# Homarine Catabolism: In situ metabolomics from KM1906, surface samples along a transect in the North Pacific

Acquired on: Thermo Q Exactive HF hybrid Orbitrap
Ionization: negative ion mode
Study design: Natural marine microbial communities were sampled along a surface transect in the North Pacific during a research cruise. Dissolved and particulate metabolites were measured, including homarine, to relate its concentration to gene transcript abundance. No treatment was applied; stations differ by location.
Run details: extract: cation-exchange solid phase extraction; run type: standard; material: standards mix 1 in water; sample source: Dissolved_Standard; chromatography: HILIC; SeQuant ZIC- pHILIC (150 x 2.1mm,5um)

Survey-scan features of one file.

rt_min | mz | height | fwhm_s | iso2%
12.75 | 83.024 | 4.0e5 | 3 | -
12.76 | 145.013 | 6.4e6 | 14 | -
12.79 | 166.996 | 4.4e5 | 14 | -
12.85 | 61.017 | 5.0e5 | 12 | -
12.87 | 61.017 | 4.1e5 | 12 | -
12.90 | 90.970 | 4.4e5 | 136 | -
12.91 | 106.040 | 2.9e6 | 4 | -
12.91 | 132.056 | 5.1e5 | 8 | -
12.91 | 91.029 | 3.9e5 | 4 | -
12.91 | 145.051 | 3.2e5 | 5 | -
12.93 | 100.985 | 4.5e5 | 175 | -
12.95 | 61.987 | 1.7e6 | 5 | -
12.96 | 83.024 | 4.1e5 | 6 | -
12.96 | 188.939 | 3.1e5 | 45 | -
12.98 | 228.932 | 3.8e5 | 30 | -
13.01 | 162.959 | 5.4e5 | 31 | -
13.02 | 194.940 | 3.6e5 | 48 | -
13.07 | 61.987 | 1.4e6 | 11 | -
13.10 | 106.040 | 2.5e6 | 4 | -
13.10 | 91.029 | 4.4e5 | 7 | -
13.13 | 96.976 | 3.3e5 | 240 | -
13.15 | 109.040 | 6.9e5 | 7 | -
13.15 | 107.035 | 6.9e5 | 7 | -
13.15 | 83.024 | 6.6e5 | 7 | -
13.15 | 71.013 | 3.5e5 | 16 | -
13.15 | 145.051 | 3.3e5 | 7 | -
13.18 | 133.013 | 2.0e7 | 15 | 1
13.18 | 115.003 | 2.2e6 | 14 | -
13.18 | 96.969 | 7.0e5 | 9 | -
13.24 | 259.023 | 1.6e6 | 14 | -
13.26 | 61.987 | 1.3e6 | 3 | -
13.26 | 80.964 | 6.1e5 | 15 | -
13.26 | 107.035 | 5.2e5 | 7 | -
13.26 | 78.958 | 3.0e5 | 24 | -
13.29 | 96.969 | 1.0e6 | 16 | -
13.34 | 109.040 | 4.6e5 | 7 | -
13.37 | 90.970 | 3.7e5 | 4 | -
13.39 | 61.987 | 1.7e6 | 9 | -
13.39 | 61.001 | 3.3e5 | 9 | -
13.42 | 106.040 | 2.0e6 | 7 | -
13.42 | 132.056 | 3.8e5 | 7 | -
13.43 | 61.987 | 1.8e6 | 9 | -
13.53 | 173.957 | 3.8e5 | 59 | -
13.61 | 61.017 | 3.8e5 | 5 | -
13.66 | 133.013 | 6.1e5 | 13 | -
13.66 | 61.017 | 5.8e5 | 11 | -
13.67 | 61.987 | 1.8e6 | 9 | -
13.67 | 311.098 | 3.9e5 | 12 | -
13.69 | 289.116 | 1.2e6 | 14 | -
13.69 | 107.035 | 3.5e5 | 11 | -
13.90 | 109.040 | 5.1e5 | 6 | -
13.91 | 106.040 | 1.9e6 | 9 | -
13.91 | 259.023 | 1.7e6 | 14 | -
13.91 | 61.987 | 1.7e6 | 7 | -
13.91 | 83.024 | 6.0e5 | 5 | -
13.91 | 107.035 | 5.9e5 | 9 | -
13.91 | 91.029 | 3.5e5 | 9 | -
13.91 | 132.056 | 3.1e5 | 9 | -
13.96 | 214.081 | 5.3e5 | 16 | -
13.98 | 149.008 | 3.6e5 | 18 | -
13.99 | 61.987 | 1.9e6 | 10 | -
13.99 | 80.964 | 8.4e5 | 133 | -
13.99 | 194.906 | 3.4e5 | 70 | -
13.99 | 61.001 | 3.4e5 | 51 | -
14.05 | 184.985 | 1.8e6 | 15 | -
14.05 | 214.080 | 5.3e5 | 171 | -
14.05 | 200.986 | 4.2e5 | 41 | -
14.10 | 206.967 | 5.7e5 | 16 | -
14.13 | 162.959 | 4.3e5 | 27 | -
14.19 | 96.959 | 6.9e5 | 5 | -
14.24 | 61.987 | 1.5e6 | 7 | -
14.25 | 61.017 | 3.2e5 | 7 | -
14.30 | 106.040 | 2.2e6 | 6 | -
14.30 | 107.035 | 6.7e5 | 4 | -
14.30 | 132.056 | 3.8e5 | 11 | -
14.30 | 145.051 | 3.2e5 | 4 | -
14.32 | 88.987 | 4.3e6 | 13 | -
14.32 | 262.954 | 4.5e5 | 12 | -
14.33 | 288.950 | 4.0e5 | 14 | -
14.41 | 78.958 | 1.0e6 | 6 | -
14.43 | 214.081 | 4.7e5 | 11 | -
14.48 | 166.975 | 2.8e6 | 13 | -
14.49 | 264.943 | 1.2e6 | 10 | -
14.49 | 118.941 | 9.9e5 | 25 | -
14.49 | 244.953 | 9.8e5 | 11 | -
14.51 | 216.909 | 8.8e5 | 17 | -
14.51 | 334.958 | 7.1e5 | 9 | -
14.51 | 98.955 | 5.1e5 | 17 | -
14.51 | 107.035 | 3.8e5 | 4 | -
14.52 | 96.959 | 1.1e7 | 18 | -
14.52 | 78.958 | 1.5e6 | 10 | -
14.52 | 194.927 | 5.1e5 | 14 | -
14.52 | 61.017 | 3.9e5 | 9 | -
14.54 | 174.937 | 3.2e5 | 14 | -
14.56 | 270.926 | 3.8e5 | 15 | -
14.57 | 61.987 | 1.3e6 | 9 | -
14.63 | 106.040 | 1.1e6 | 7 | -
14.73 | 106.040 | 1.8e6 | 6 | -
14.73 | 83.024 | 5.0e5 | 4 | -
14.73 | 109.040 | 4.7e5 | 6 | -
